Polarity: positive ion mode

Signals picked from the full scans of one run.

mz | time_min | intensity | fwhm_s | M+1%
575.388 | 15.14 | 3.2e1 | 5 | -
547.497 | 15.15 | 6.6e1 | 6 | -
465.403 | 15.15 | 6.0e1 | 14 | -
502.417 | 15.15 | 5.8e1 | 8 | -
110.020 | 15.15 | 5.4e1 | 38 | -
545.464 | 15.15 | 5.3e1 | 4 | -
557.457 | 15.15 | 5.2e1 | 8 | -
593.567 | 15.15 | 4.0e1 | 8 | -
419.323 | 15.15 | 3.8e1 | 6 | -
394.346 | 15.15 | 3.4e1 | 4 | -
626.543 | 15.15 | 3.4e1 | 6 | -
640.575 | 15.15 | 3.3e1 | 6 | -
492.447 | 15.16 | 1.2e2 | 30 | -
552.537 | 15.16 | 8.1e1 | 18 | -
768.545 | 15.16 | 7.1e1 | 8 | 37
529.417 | 15.16 | 6.9e1 | 7 | -
493.447 | 15.16 | 6.8e1 | 4 | -
632.592 | 15.16 | 6.7e1 | 10 | -
620.592 | 15.16 | 6.7e1 | 6 | -
490.424 | 15.16 | 6.7e1 | 15 | -
456.445 | 15.16 | 6.2e1 | 14 | -
453.781 | 15.16 | 4.7e1 | 9 | -
422.357 | 15.16 | 4.5e1 | 5 | -
435.359 | 15.16 | 4.2e1 | 3 | -
499.389 | 15.16 | 3.6e1 | 3 | -
433.347 | 15.16 | 3.6e1 | 7 | -
599.492 | 15.16 | 3.5e1 | 5 | -
675.640 | 15.16 | 3.2e1 | 8 | -
438.380 | 15.17 | 9.4e1 | 39 | -
100.013 | 15.17 | 9.3e1 | 41 | -
566.548 | 15.17 | 9.0e1 | 8 | -
483.454 | 15.17 | 7.9e1 | 5 | -
519.459 | 15.17 | 6.5e1 | 12 | -
554.442 | 15.17 | 6.2e1 | 7 | -
423.352 | 15.17 | 5.6e1 | 7 | -
602.552 | 15.17 | 5.6e1 | 6 | -
636.609 | 15.17 | 5.3e1 | 5 | -
477.410 | 15.17 | 5.1e1 | 9 | -
286.910 | 15.17 | 4.6e1 | 7 | -
443.334 | 15.17 | 4.3e1 | 7 | -
635.606 | 15.17 | 4.0e1 | 4 | -
804.584 | 15.17 | 3.7e1 | 5 | -
594.580 | 15.18 | 7.7e1 | 9 | -
549.504 | 15.18 | 6.8e1 | 8 | -
379.300 | 15.18 | 6.6e1 | 3 | -
111.281 | 15.18 | 5.8e1 | 26 | -
638.645 | 15.18 | 4.6e1 | 5 | -
686.520 | 15.18 | 4.3e1 | 6 | -
313.905 | 15.18 | 3.9e1 | 3 | -
437.373 | 15.18 | 3.8e1 | 4 | -
511.391 | 15.18 | 3.6e1 | 11 | -
521.480 | 15.19 | 7.8e1 | 6 | -
102.129 | 15.19 | 7.2e1 | 29 | -
516.448 | 15.19 | 6.1e1 | 3 | -
540.543 | 15.19 | 5.4e1 | 4 | -
596.595 | 15.19 | 5.2e1 | 7 | -
510.394 | 15.19 | 3.9e1 | 5 | -
149.955 | 15.19 | 3.9e1 | 13 | -
619.581 | 15.19 | 3.8e1 | 5 | -
747.559 | 15.19 | 3.7e1 | 6 | -
628.576 | 15.19 | 3.7e1 | 5 | -
481.449 | 15.20 | 7.4e1 | 15 | -
608.601 | 15.20 | 7.2e1 | 9 | -
165.993 | 15.20 | 6.6e1 | 28 | -
716.541 | 15.20 | 6.0e1 | 8 | -
488.410 | 15.20 | 4.8e1 | 5 | -
156.995 | 15.20 | 4.4e1 | 10 | -
462.401 | 15.20 | 4.4e1 | 9 | -
442.428 | 15.20 | 4.2e1 | 5 | -
113.970 | 15.20 | 3.7e1 | 6 | -
114.018 | 15.20 | 3.5e1 | 49 | -
113.018 | 15.20 | 1.2e2 | 48 | -
484.474 | 15.20 | 7.0e1 | 4 | -
396.330 | 15.20 | 6.9e1 | 13 | -
620.602 | 15.20 | 6.6e1 | 3 | -
476.414 | 15.20 | 6.0e1 | 41 | -
603.545 | 15.20 | 4.7e1 | 5 | -
433.337 | 15.20 | 4.5e1 | 6 | -
241.891 | 15.20 | 4.4e1 | 7 | -
111.327 | 15.20 | 4.0e1 | 24 | -
504.445 | 15.21 | 9.8e1 | 13 | -
576.531 | 15.21 | 8.6e1 | 7 | -
245.883 | 15.21 | 7.0e1 | 35 | -
634.609 | 15.21 | 5.9e1 | 17 | -
533.476 | 15.21 | 5.7e1 | 18 | -
672.514 | 15.21 | 5.6e1 | 5 | -
628.485 | 15.21 | 5.5e1 | 6 | -
422.362 | 15.21 | 5.2e1 | 7 | -
543.440 | 15.21 | 4.8e1 | 6 | -
411.346 | 15.21 | 4.3e1 | 6 | -
663.445 | 15.21 | 4.1e1 | 4 | -
656.581 | 15.21 | 3.2e1 | 4 | -
113.966 | 15.21 | 3.2e1 | 12 | -
614.477 | 15.22 | 1.2e2 | 22 | -
571.465 | 15.22 | 7.3e1 | 7 | -
453.403 | 15.22 | 5.6e1 | 11 | -
462.393 | 15.22 | 5.2e1 | 6 | -
624.623 | 15.22 | 4.9e1 | 10 | -
790.568 | 15.22 | 4.5e1 | 3 | -
646.605 | 15.22 | 4.5e1 | 6 | -
458.354 | 15.22 | 4.3e1 | 4 | -
349.271 | 15.22 | 4.0e1 | 4 | -
381.200 | 15.22 | 3.2e1 | 6 | -
467.422 | 15.23 | 6.1e1 | 5 | -
746.540 | 15.23 | 6.1e1 | 5 | 63
553.541 | 15.23 | 3.6e1 | 7 | -
712.612 | 15.23 | 3.2e1 | 5 | -
572.457 | 15.24 | 1.3e2 | 8 | -
592.559 | 15.24 | 8.6e1 | 6 | -
470.466 | 15.24 | 8.5e1 | 15 | -
512.511 | 15.24 | 7.2e1 | 10 | -
475.393 | 15.24 | 4.7e1 | 5 | -
662.646 | 15.24 | 3.9e1 | 7 | -
415.296 | 15.24 | 3.8e1 | 5 | -
669.274 | 15.24 | 3.8e1 | 9 | -
313.909 | 15.24 | 3.7e1 | 4 | -
558.483 | 15.25 | 7.3e1 | 5 | -
145.958 | 15.25 | 7.0e1 | 54 | -
526.523 | 15.25 | 6.6e1 | 7 | -
469.439 | 15.25 | 5.6e1 | 5 | -
146.985 | 15.25 | 5.0e1 | 15 | -
399.308 | 15.25 | 4.0e1 | 4 | -
117.962 | 15.25 | 3.6e1 | 6 | -
435.358 | 15.25 | 3.4e1 | 3 | -
284.911 | 15.25 | 1.1e2 | 32 | -
466.426 | 15.25 | 1.1e2 | 6 | -
490.430 | 15.25 | 8.5e1 | 33 | -
493.446 | 15.25 | 6.8e1 | 7 | -
557.464 | 15.25 | 6.0e1 | 6 | -
568.570 | 15.25 | 6.0e1 | 5 | -
456.450 | 15.25 | 5.7e1 | 16 | -
455.406 | 15.25 | 5.4e1 | 5 | -
461.381 | 15.25 | 3.3e1 | 5 | -
540.437 | 15.26 | 6.4e1 | 4 | -
531.460 | 15.26 | 4.8e1 | 4 | -
429.304 | 15.26 | 4.6e1 | 5 | -
302.900 | 15.26 | 3.8e1 | 12 | -
338.337 | 15.26 | 3.4e1 | 4 | -
223.990 | 15.27 | 1.2e2 | 71 | 25
608.593 | 15.27 | 7.9e1 | 6 | -
642.541 | 15.27 | 7.4e1 | 4 | -
553.535 | 15.27 | 5.4e1 | 5 | -
605.559 | 15.27 | 5.0e1 | 4 | -
463.387 | 15.27 | 4.5e1 | 7 | -
619.421 | 15.27 | 3.8e1 | 4 | -
448.375 | 15.27 | 3.2e1 | 6 | -
593.264 | 15.28 | 1.1e2 | 4 | 44
571.457 | 15.28 | 6.7e1 | 4 | -
494.801 | 15.28 | 5.9e1 | 27 | -
101.509 | 15.28 | 5.9e1 | 31 | -
286.906 | 15.28 | 5.7e1 | 7 | -
453.773 | 15.28 | 5.4e1 | 5 | -
443.325 | 15.28 | 5.0e1 | 9 | -
517.441 | 15.28 | 5.0e1 | 4 | -
769.547 | 15.28 | 4.9e1 | 4 | -
612.520 | 15.28 | 4.7e1 | 9 | -
499.398 | 15.28 | 4.5e1 | 3 | -
678.253 | 15.28 | 4.2e1 | 9 | -
535.492 | 15.29 | 8.7e1 | 7 | -
383.211 | 15.29 | 6.3e1 | 8 | -
527.427 | 15.29 | 6.0e1 | 3 | -
630.574 | 15.29 | 5.9e1 | 4 | -
650.633 | 15.29 | 5.8e1 | 8 | -
450.397 | 15.29 | 5.3e1 | 12 | -
610.614 | 15.29 | 5.2e1 | 4 | -
149.027 | 15.29 | 5.2e1 | 25 | -
447.352 | 15.29 | 5.1e1 | 12 | -
411.354 | 15.29 | 4.8e1 | 6 | -
567.561 | 15.29 | 4.2e1 | 3 | -
682.612 | 15.29 | 3.3e1 | 3 | -
397.340 | 15.29 | 3.2e1 | 4 | -
112.520 | 15.30 | 1.2e2 | 48 | -
115.968 | 15.30 | 7.5e1 | 48 | -
540.538 | 15.30 | 6.5e1 | 8 | -
467.427 | 15.30 | 5.8e1 | 6 | -
637.640 | 15.30 | 3.7e1 | 6 | -
674.637 | 15.30 | 3.3e1 | 3 | -
498.395 | 15.31 | 8.7e1 | 16 | -
539.528 | 15.31 | 5.8e1 | 3 | -
621.597 | 15.31 | 4.3e1 | 6 | -
672.515 | 15.31 | 7.8e1 | 3 | -
483.454 | 15.31 | 7.2e1 | 4 | -
380.320 | 15.31 | 5.3e1 | 5 | -
660.628 | 15.31 | 4.8e1 | 6 | -
499.495 | 15.31 | 4.5e1 | 6 | -
449.372 | 15.31 | 4.3e1 | 4 | -
185.993 | 15.31 | 3.3e1 | 8 | -
678.229 | 15.31 | 3.2e1 | 6 | -
470.459 | 15.32 | 9.1e1 | 12 | -
391.282 | 15.32 | 5.7e1 | 6 | -
659.504 | 15.32 | 5.6e1 | 25 | -
554.161 | 15.32 | 4.9e1 | 5 | -
241.885 | 15.32 | 4.1e1 | 8 | -
649.624 | 15.32 | 3.6e1 | 9 | -
322.292 | 15.32 | 3.4e1 | 16 | -
273.163 | 15.32 | 3.3e1 | 5 | -
592.561 | 15.33 | 9.6e1 | 6 | -
410.342 | 15.33 | 9.3e1 | 10 | -
602.549 | 15.33 | 9.3e1 | 13 | -
598.502 | 15.33 | 8.8e1 | 8 | -
618.582 | 15.33 | 7.0e1 | 17 | -
543.444 | 15.33 | 6.3e1 | 4 | -
436.368 | 15.33 | 5.6e1 | 14 | -
595.582 | 15.33 | 5.5e1 | 6 | -
561.507 | 15.33 | 5.4e1 | 12 | -
500.411 | 15.33 | 4.3e1 | 5 | -
773.507 | 15.33 | 4.1e1 | 5 | -
172.990 | 15.33 | 3.9e1 | 8 | -
782.548 | 15.33 | 3.7e1 | 10 | -
372.110 | 15.33 | 3.6e1 | 4 | -
498.386 | 15.34 | 8.7e1 | 5 | -
505.442 | 15.34 | 6.4e1 | 13 | -
610.619 | 15.34 | 5.7e1 | 5 | -
473.351 | 15.34 | 5.4e1 | 12 | -
494.808 | 15.34 | 5.3e1 | 4 | -
491.420 | 15.34 | 5.2e1 | 9 | -
141.960 | 15.34 | 5.2e1 | 7 | -
554.173 | 15.34 | 4.6e1 | 8 | -
513.405 | 15.34 | 4.6e1 | 7 | -
507.467 | 15.35 | 8.3e1 | 10 | -
526.528 | 15.35 | 8.2e1 | 7 | -
596.590 | 15.35 | 8.2e1 | 7 | -
525.499 | 15.35 | 7.6e1 | 9 | -
371.101 | 15.35 | 7.3e1 | 10 | -
464.412 | 15.35 | 7.0e1 | 9 | -
540.444 | 15.35 | 7.0e1 | 4 | -
746.540 | 15.35 | 6.9e1 | 5 | 55
557.448 | 15.35 | 6.3e1 | 6 | -
442.419 | 15.35 | 5.2e1 | 5 | -
644.482 | 15.35 | 3.9e1 | 7 | -
513.507 | 15.35 | 3.7e1 | 3 | -
313.903 | 15.35 | 3.7e1 | 6 | -
678.672 | 15.35 | 3.4e1 | 7 | -
556.444 | 15.36 | 9.9e1 | 2 | -
593.262 | 15.36 | 9.7e1 | 3 | -
540.433 | 15.36 | 6.5e1 | 15 | -
502.427 | 15.36 | 6.2e1 | 13 | -
479.422 | 15.36 | 6.1e1 | 4 | -
515.421 | 15.36 | 5.4e1 | 8 | -
684.593 | 15.36 | 5.2e1 | 4 | -
633.593 | 15.36 | 4.6e1 | 8 | -
457.342 | 15.36 | 4.3e1 | 6 | -
415.295 | 15.36 | 4.2e1 | 8 | -
455.427 | 15.36 | 4.0e1 | 5 | -
690.662 | 15.36 | 3.7e1 | 7 | -
587.519 | 15.36 | 3.6e1 | 5 | -
256.912 | 15.36 | 3.5e1 | 5 | -
590.542 | 15.36 | 9.9e1 | 4 | -
544.476 | 15.36 | 9.7e1 | 4 | -
396.325 | 15.36 | 7.3e1 | 6 | -
554.439 | 15.36 | 5.5e1 | 5 | -
599.497 | 15.36 | 5.4e1 | 7 | -
716.542 | 15.36 | 4.9e1 | 4 | -
485.480 | 15.36 | 4.3e1 | 10 | -
156.993 | 15.36 | 4.3e1 | 21 | -
394.344 | 15.36 | 3.9e1 | 7 | -
604.560 | 15.37 | 9.3e1 | 6 | -
630.572 | 15.37 | 8.1e1 | 4 | 38
553.546 | 15.37 | 5.2e1 | 6 | -
391.289 | 15.37 | 5.0e1 | 8 | -
477.401 | 15.37 | 4.8e1 | 6 | -
399.306 | 15.37 | 4.7e1 | 12 | -
411.355 | 15.37 | 4.4e1 | 4 | -
433.337 | 15.37 | 4.4e1 | 5 | -
613.509 | 15.37 | 4.2e1 | 3 | -
703.512 | 15.37 | 4.0e1 | 5 | -
611.517 | 15.37 | 3.3e1 | 7 | -
498.393 | 15.38 | 9.0e1 | 5 | -
537.505 | 15.38 | 9.0e1 | 17 | -
465.395 | 15.38 | 7.0e1 | 20 | -
774.534 | 15.38 | 4.7e1 | 8 | -
660.485 | 15.38 | 4.0e1 | 5 | -
241.887 | 15.38 | 3.6e1 | 6 | -
732.562 | 15.38 | 3.4e1 | 4 | -
486.397 | 15.38 | 3.3e1 | 3 | -
439.378 | 15.39 | 6.1e1 | 9 | -
421.346 | 15.39 | 6.0e1 | 39 | -
531.453 | 15.39 | 5.8e1 | 6 | -
527.418 | 15.39 | 5.8e1 | 6 | -
527.524 | 15.39 | 4.1e1 | 4 | -
630.464 | 15.39 | 3.9e1 | 6 | -
674.648 | 15.39 | 3.8e1 | 4 | -
535.486 | 15.40 | 9.1e1 | 5 | -
422.357 | 15.40 | 6.7e1 | 9 | -
662.641 | 15.40 | 6.0e1 | 9 | -
554.448 | 15.40 | 6.0e1 | 5 | -
514.430 | 15.40 | 5.2e1 | 6 | -
437.363 | 15.40 | 4.8e1 | 5 | -
676.667 | 15.40 | 4.0e1 | 6 | -
768.541 | 15.41 | 1.3e2 | 17 | -
466.425 | 15.41 | 1.1e2 | 4 | -
507.461 | 15.41 | 9.3e1 | 10 | -
573.500 | 15.41 | 6.9e1 | 6 | -
487.368 | 15.41 | 6.6e1 | 4 | -
664.653 | 15.41 | 6.3e1 | 20 | -
585.477 | 15.41 | 6.3e1 | 5 | -
479.428 | 15.41 | 6.2e1 | 4 | -
443.335 | 15.41 | 5.9e1 | 6 | -
408.356 | 15.41 | 5.7e1 | 20 | -
302.895 | 15.41 | 4.3e1 | 7 | -
366.315 | 15.42 | 7.2e1 | 9 | -
467.432 | 15.42 | 6.0e1 | 7 | -
581.563 | 15.42 | 5.9e1 | 4 | -
616.460 | 15.42 | 5.4e1 | 8 | -
559.491 | 15.42 | 5.4e1 | 10 | -
663.635 | 15.42 | 3.3e1 | 6 | -
351.271 | 15.42 | 3.2e1 | 9 | -
558.493 | 15.42 | 8.2e1 | 10 | -
511.487 | 15.42 | 8.1e1 | 12 | -
609.593 | 15.42 | 4.8e1 | 6 | -
409.346 | 15.42 | 4.0e1 | 6 | -
635.407 | 15.42 | 3.2e1 | 4 | -
566.545 | 15.43 | 1.3e2 | 12 | -
284.911 | 15.43 | 1.1e2 | 31 | -
549.505 | 15.43 | 9.5e1 | 16 | -
533.475 | 15.43 | 9.4e1 | 8 | -
525.509 | 15.43 | 7.8e1 | 6 | -
769.545 | 15.43 | 7.7e1 | 11 | 42
646.616 | 15.43 | 7.1e1 | 6 | -
379.300 | 15.43 | 6.2e1 | 14 | -
411.348 | 15.43 | 5.6e1 | 2 | -
286.907 | 15.43 | 5.6e1 | 13 | -
415.303 | 15.43 | 4.3e1 | 4 | -
410.348 | 15.44 | 1.1e2 | 15 | -
589.501 | 15.44 | 8.5e1 | 4 | -
540.533 | 15.44 | 8.5e1 | 6 | -
577.530 | 15.44 | 7.6e1 | 5 | -
644.584 | 15.44 | 6.7e1 | 10 | -
505.445 | 15.44 | 6.0e1 | 7 | -
660.624 | 15.44 | 5.9e1 | 3 | -
484.476 | 15.45 | 1.0e2 | 12 | -
612.518 | 15.45 | 6.7e1 | 4 | -
391.282 | 15.45 | 5.5e1 | 4 | -
101.011 | 15.45 | 5.3e1 | 38 | -
790.573 | 15.45 | 5.0e1 | 4 | -
469.452 | 15.45 | 4.1e1 | 3 | -
452.399 | 15.46 | 1.1e2 | 21 | -
512.403 | 15.46 | 8.7e1 | 14 | -
271.275 | 15.46 | 8.2e1 | 10 | -
648.632 | 15.46 | 7.7e1 | 6 | -
553.534 | 15.46 | 7.1e1 | 7 | -
423.348 | 15.46 | 7.0e1 | 9 | -
644.472 | 15.46 | 4.4e1 | 4 | -
582.583 | 15.47 | 7.9e1 | 6 | -
610.604 | 15.47 | 7.6e1 | 5 | -
617.561 | 15.47 | 5.4e1 | 5 | -
747.560 | 15.47 | 3.8e1 | 6 | -
511.386 | 15.47 | 3.7e1 | 3 | -
782.557 | 15.47 | 3.6e1 | 5 | -
542.549 | 15.47 | 3.3e1 | 4 | -
521.480 | 15.47 | 8.8e1 | 5 | -
495.462 | 15.47 | 8.2e1 | 7 | -
490.427 | 15.47 | 7.1e1 | 14 | -
491.424 | 15.47 | 6.1e1 | 7 | -
778.532 | 15.47 | 5.8e1 | 6 | -
499.386 | 15.47 | 5.2e1 | 3 | -
716.534 | 15.47 | 4.7e1 | 10 | -
662.647 | 15.47 | 4.6e1 | 3 | -
517.450 | 15.47 | 4.6e1 | 5 | -
429.311 | 15.47 | 4.4e1 | 11 | -
668.589 | 15.47 | 3.7e1 | 6 | -
458.348 | 15.47 | 3.5e1 | 7 | -
516.441 | 15.48 | 7.0e1 | 7 | -
659.493 | 15.48 | 6.1e1 | 3 | -
652.661 | 15.48 | 4.3e1 | 5 | -
313.238 | 15.48 | 4.0e1 | 8 | -
378.323 | 15.48 | 3.9e1 | 11 | -
773.514 | 15.48 | 3.4e1 | 9 | -
498.393 | 15.49 | 1.0e2 | 3 | -
584.488 | 15.49 | 9.1e1 | 4 | -
497.474 | 15.49 | 9.0e1 | 7 | -
396.332 | 15.49 | 8.2e1 | 18 | -
638.636 | 15.49 | 6.6e1 | 9 | -
422.365 | 15.49 | 6.0e1 | 3 | -
654.586 | 15.49 | 4.1e1 | 9 | -
512.407 | 15.50 | 9.2e1 | 16 | -
646.608 | 15.50 | 7.8e1 | 18 | -
479.421 | 15.50 | 7.1e1 | 6 | -
423.346 | 15.50 | 7.0e1 | 5 | -
502.423 | 15.50 | 6.5e1 | 7 | -
437.364 | 15.50 | 5.5e1 | 3 | -
457.338 | 15.50 | 4.9e1 | 5 | -
661.625 | 15.50 | 4.2e1 | 13 | -
409.350 | 15.50 | 3.6e1 | 3 | -
686.636 | 15.50 | 3.4e1 | 4 | -
604.564 | 15.51 | 1.1e2 | 13 | -
624.620 | 15.51 | 7.0e1 | 5 | -
491.417 | 15.51 | 6.7e1 | 5 | -
527.422 | 15.51 | 6.3e1 | 8 | -
670.601 | 15.51 | 5.6e1 | 4 | -
291.251 | 15.51 | 5.0e1 | 20 | -
595.590 | 15.51 | 4.9e1 | 3 | -
486.483 | 15.51 | 4.5e1 | 4 | -
752.485 | 15.51 | 4.2e1 | 3 | -
349.278 | 15.51 | 3.7e1 | 6 | -
454.370 | 15.52 | 1.1e2 | 6 | -
366.313 | 15.52 | 7.1e1 | 9 | -
543.441 | 15.52 | 7.0e1 | 7 | -
142.993 | 15.52 | 6.7e1 | 32 | -
456.452 | 15.52 | 4.9e1 | 4 | -
